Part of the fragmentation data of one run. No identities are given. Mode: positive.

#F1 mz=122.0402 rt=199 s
TOP | 105.022
HIGH | 122.041
MID | 106.024
LOW | 79.018, 79.952, 83.024, 103.009, 82.027, 104.993, 113.916

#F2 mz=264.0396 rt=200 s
TOP | 166.010, 120.025
HIGH | 247.068
MID | 167.015, 155.999, 176.930, 218.058, 261.980, 120.001, 86.054, 195.014, 166.992, 172.908, 122.030, 148.019, 107.000, 236.936, 198.951, 109.017, 249.111, 191.033, 99.036, 154.033, 166.075, 176.013, 199.924, 207.010, 244.066, 256.000, 219.087, 156.917, 216.969, 103.004, 116.000, 147.041, 152.995

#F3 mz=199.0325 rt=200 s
TOP | 199.033
MID | 152.037, 183.004
LOW | 139.025, 96.001, 91.009, 110.009, 146.891, 129.012, 152.987, 185.014, 184.013, 121.021, 139.047, 141.950, 175.932, 133.944, 171.999, 192.897, 95.043, 108.005, 188.913, 98.014, 104.996, 117.012, 141.981, 151.997, 196.970, 81.009, 82.996, 126.035, 159.897, 180.001, 81.000, 169.000, 114.996

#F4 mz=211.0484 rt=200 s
TOP | 211.047
MID | 86.058, 183.067, 98.014, 114.037, 155.088, 154.001, 138.060
LOW | 122.041, 155.000, 188.900, 168.996, 177.010, 182.033, 184.977, 109.031, 106.871, 152.992, 168.002, 140.996, 193.016, 137.043, 127.029, 93.010

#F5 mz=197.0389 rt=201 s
TOP | 197.039
MID | 154.004, 169.056, 124.054
LOW | 141.078, 98.014, 86.059, 183.009, 81.008, 154.088, 122.028, 167.044, 156.013, 96.032, 110.008, 154.045, 171.014, 86.021, 96.000, 99.017, 191.965, 151.001, 164.054, 121.020, 173.118, 192.953, 161.033, 179.985, 140.006, 180.005, 152.038, 80.013, 85.005, 195.191, 122.012, 137.030

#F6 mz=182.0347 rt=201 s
TOP | 182.038
HIGH | 136.050, 125.995, 80.010
MID | 168.983, 157.992, 88.892, 159.894, 123.000, 132.011, 115.909, 140.886, 147.004, 107.989, 140.000, 123.037, 163.993, 137.053, 137.066, 139.028, 122.016, 162.986, 88.932, 115.882, 138.011, 138.993, 160.889, 94.020, 155.056, 106.892, 153.070, 113.913, 127.066, 97.926, 111.065, 91.010

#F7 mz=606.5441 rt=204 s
TOP | 230.010
HIGH | 136.014, 344.026, 365.054, 337.072, 155.012
MID | 594.057, 231.013, 583.061, 227.001, 212.992, 217.034, 154.054, 245.019, 472.027, 584.062, 252.020, 581.080, 455.063, 182.036, 345.031, 86.057, 120.028, 137.017, 366.054, 229.050, 604.028, 199.015, 342.026
LOW | 399.025, 229.017, 326.025, 281.063, 473.032, 116.020, 253.077

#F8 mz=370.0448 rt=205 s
TOP | 273.012, 300.995, 229.052
HIGH | 177.981, 205.963, 183.067, 274.013
MID | 301.997, 86.057, 211.049, 230.055, 159.979, 178.984, 187.960, 206.967
LOW | 131.996, 204.977, 275.012, 184.072, 178.007, 120.027, 212.055, 242.026, 255.009, 188.955, 183.029, 156.015, 272.029, 137.020, 266.056, 259.024, 132.043, 179.986, 308.058, 216.983, 144.014

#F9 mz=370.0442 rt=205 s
TOP | 273.013, 229.052, 300.996
HIGH | 177.981, 205.963, 183.068, 274.015
MID | 86.057, 301.994, 230.054, 211.050, 159.977, 187.964, 242.031, 206.964, 184.071
LOW | 241.052, 178.982, 132.045, 216.966, 131.994, 135.985, 275.017, 273.084, 204.985, 158.012, 313.909, 228.039, 226.962, 124.028, 330.966, 225.018, 269.061, 298.021, 182.978, 213.987

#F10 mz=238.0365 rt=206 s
TOP | 238.036, 178.042
MID | 148.007, 136.048, 109.014, 94.020, 179.049, 138.042, 120.029
LOW | 180.056, 161.063, 162.993, 108.989, 100.075, 135.046, 142.884, 81.021, 93.028, 162.024, 150.061, 137.030, 122.007, 105.008, 149.012, 196.045, 90.905, 172.871

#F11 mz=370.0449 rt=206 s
TOP | 273.012, 229.054, 300.996
HIGH | 177.981, 205.964
MID | 183.067, 86.058, 274.016, 159.977, 230.058, 211.048, 132.042, 130.008, 116.016, 225.064, 301.993, 323.048, 178.983
LOW | 87.061, 131.998, 187.957, 357.359, 226.067, 241.030, 253.050, 302.027, 255.006, 326.994, 357.268, 216.973, 249.078, 306.898, 136.061, 161.028, 184.070, 322.978

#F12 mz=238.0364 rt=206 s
TOP | 238.037, 178.041
HIGH | 136.052, 148.010
MID | 136.016, 162.020, 163.038, 198.033, 179.044, 155.950, 136.975, 180.989, 167.007, 84.003, 144.957, 184.963, 136.929, 150.060, 163.072, 131.915
LOW | 133.041

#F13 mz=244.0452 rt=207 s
TOP | 86.057
HIGH | 85.024, 132.042, 197.041, 120.026, 198.052
MID | 124.036, 95.018, 170.081, 225.999, 171.001, 185.916, 157.979, 189.981, 136.046, 123.027, 124.969, 156.943, 169.981, 191.009, 201.964, 235.019, 98.015, 161.933, 196.924, 122.005, 154.013, 205.029, 241.996, 185.028, 195.009, 202.006, 205.002, 216.062, 169.000, 189.042

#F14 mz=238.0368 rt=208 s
TOP | 238.036, 178.045
HIGH | 136.052, 179.041
MID | 148.012, 162.017, 109.014, 135.049, 97.036, 117.016, 122.003, 217.961, 137.055
LOW | 96.002, 107.047, 222.937, 230.044, 125.013, 210.060, 109.051, 180.047, 183.031, 166.012, 96.985, 108.030, 149.014, 93.030, 118.868, 178.006, 119.031, 94.022, 155.018, 170.873

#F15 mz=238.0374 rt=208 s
TOP | 238.036, 178.044
MID | 148.008, 136.048, 163.022, 125.013
LOW | 121.026, 120.036, 122.033, 214.976, 153.022, 119.032, 137.054, 220.938, 81.034, 109.031, 187.050, 149.014, 181.001, 155.012, 117.017, 150.034, 155.074, 210.030, 94.018, 179.044, 104.057, 165.999

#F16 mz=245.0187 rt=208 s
TOP | 245.022
HIGH | 120.024, 198.055, 86.060, 124.030, 85.027, 154.003
MID | 139.944, 170.074, 242.072, 176.996, 216.055, 155.992, 159.993, 132.038, 99.027, 99.942, 203.011, 155.000, 111.956, 125.989, 170.023, 114.012, 222.915, 126.017, 182.022, 199.057, 235.021, 181.017, 152.984

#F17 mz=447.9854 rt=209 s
TOP | 187.985, 447.983
HIGH | 145.993, 420.008, 156.009, 318.993, 118.012, 169.000, 316.977, 143.006, 136.013, 183.014
MID | 144.019, 243.007, 206.022, 235.038, 401.979, 137.011, 421.011, 170.004, 130.010, 188.997, 216.005, 319.999, 273.007, 430.007, 307.009, 285.000, 342.964, 132.021, 208.966, 245.016, 350.078, 237.017, 405.034, 115.005

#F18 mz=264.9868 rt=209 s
TOP | 264.987
HIGH | 166.008
MID | 219.016, 138.007, 245.013, 137.043, 132.047, 224.940, 166.999, 99.941, 250.011, 148.017, 263.041, 217.004, 219.049, 147.039, 236.874

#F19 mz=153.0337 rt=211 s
TOP | 153.035
HIGH | 135.031, 113.915, 125.051
MID | 131.016, 141.001, 124.040, 127.953, 115.949, 108.031, 138.019, 134.013, 126.983, 131.918, 122.017, 136.037, 100.894, 134.998

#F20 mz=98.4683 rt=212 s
TOP | 95.966, 86.964
LOW | 87.002

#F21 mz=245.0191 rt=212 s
TOP | 245.018, 118.033
HIGH | 224.024, 120.027, 201.047, 145.010, 98.018, 233.023, 130.981
MID | 127.056, 231.964, 159.022, 169.056, 154.010, 233.994, 110.024, 142.043, 228.060, 171.014, 85.025, 131.006, 142.996, 174.021, 194.007, 212.161, 204.880, 229.024, 105.025, 172.036, 144.030, 116.994, 170.999, 86.056, 155.009, 182.998, 223.974

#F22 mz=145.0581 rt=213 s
TOP | 145.057, 89.020
HIGH | 103.028
MID | 84.920, 75.008, 121.964, 107.038, 102.926, 109.052, 83.049
LOW | 121.033, 97.024, 118.011, 83.015, 125.041, 86.005, 103.962, 117.982, 97.948, 101.012, 121.024, 96.981, 107.023

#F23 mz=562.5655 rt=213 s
TOP | 344.031
HIGH | 118.034, 486.060, 199.019, 292.036, 227.002, 217.035, 245.006, 539.053, 500.023, 171.076, 120.026, 86.058, 84.007, 391.043, 455.060, 116.019, 342.028, 405.039, 229.054, 427.100, 326.024, 431.032
MID | 295.036, 341.046, 392.049, 343.035, 360.031, 472.095, 121.028, 250.951, 245.997, 101.025, 233.062, 430.517, 195.025

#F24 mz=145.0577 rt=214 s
TOP | 145.057
HIGH | 89.020, 127.056, 84.922, 123.959
MID | 87.004, 103.024, 127.988, 102.914, 125.041, 81.002, 93.016, 118.004, 97.947, 84.902, 120.927, 123.912, 121.911

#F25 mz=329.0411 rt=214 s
TOP | 329.040, 148.010, 208.005
MID | 209.008, 149.009
LOW | 185.081, 120.033, 229.053, 144.985, 116.021, 186.087, 213.059, 241.869, 279.859, 100.029, 183.028, 86.017, 207.890, 189.026, 236.059, 93.986, 115.007, 121.045, 135.036, 197.052, 171.024, 240.991, 119.979, 128.038, 190.988, 155.039, 214.012, 265.245, 288.043, 197.037, 231.036

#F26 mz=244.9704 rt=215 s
TOP | 244.971
MID | 120.028
LOW | 98.017, 181.017, 216.951, 214.955, 154.994, 154.009, 178.897, 121.028, 185.997, 174.974, 234.009, 113.010, 198.101, 172.033, 197.059, 129.043, 95.017, 228.019, 118.035, 148.959, 151.956, 161.938, 196.928, 118.017, 162.976, 233.985, 165.917, 200.017, 137.013, 203.983, 140.013, 145.013, 171.951, 217.035

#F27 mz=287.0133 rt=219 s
TOP | 287.012
HIGH | 244.977
MID | 130.010, 178.058, 110.020, 229.033, 142.018, 200.006, 221.982, 245.977, 93.002, 104.987, 128.994, 143.057, 198.984, 84.041, 199.936, 242.045, 185.982, 173.935, 181.015, 203.026
LOW | 111.017, 116.022, 136.019, 199.001, 213.044, 218.914, 241.029, 128.002, 194.939, 240.009, 186.992, 168.955, 157.011, 223.058

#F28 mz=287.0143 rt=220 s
TOP | 287.016
HIGH | 244.975, 251.032
MID | 116.021, 110.023, 142.026, 86.060, 211.069, 171.020, 200.964, 245.979, 223.053, 278.979, 146.979, 198.998, 200.007, 141.999, 161.043, 185.998, 201.037, 234.023, 117.026, 229.043, 200.925, 139.007, 274.908
LOW | 176.002, 193.990, 213.972, 225.973, 178.020, 172.945, 224.949, 262.000, 241.026, 200.989

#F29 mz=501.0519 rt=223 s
TOP | 136.017
HIGH | 383.065, 229.054, 155.006
MID | 245.020, 151.057, 399.026, 116.021, 392.762, 215.043, 378.003, 488.711, 220.805, 303.989, 104.008, 290.972, 400.031, 457.039, 269.018, 421.858, 228.998, 273.037, 326.000, 133.000, 352.060, 439.712, 108.036, 118.999, 271.017, 91.014, 172.036, 250.980, 263.014, 286.063, 458.949, 474.985

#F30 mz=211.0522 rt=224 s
TOP | 211.053
MID | 154.004, 86.058, 138.070, 98.015, 155.083, 185.078, 184.070, 114.041, 87.054
LOW | 183.076, 130.985, 168.996, 152.006, 154.996, 138.093, 126.022, 168.078, 153.033, 125.928, 154.040, 128.035, 153.958, 176.021, 139.058, 168.004, 99.051, 153.056, 206.946

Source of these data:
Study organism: Escherichia coli
Mass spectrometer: maXis 4G
Material: culture supernatant
Medium: tryptic soy broth
Extract: solid-phase extraction, methanol eluate
Dataset: AMG Bloom Attack
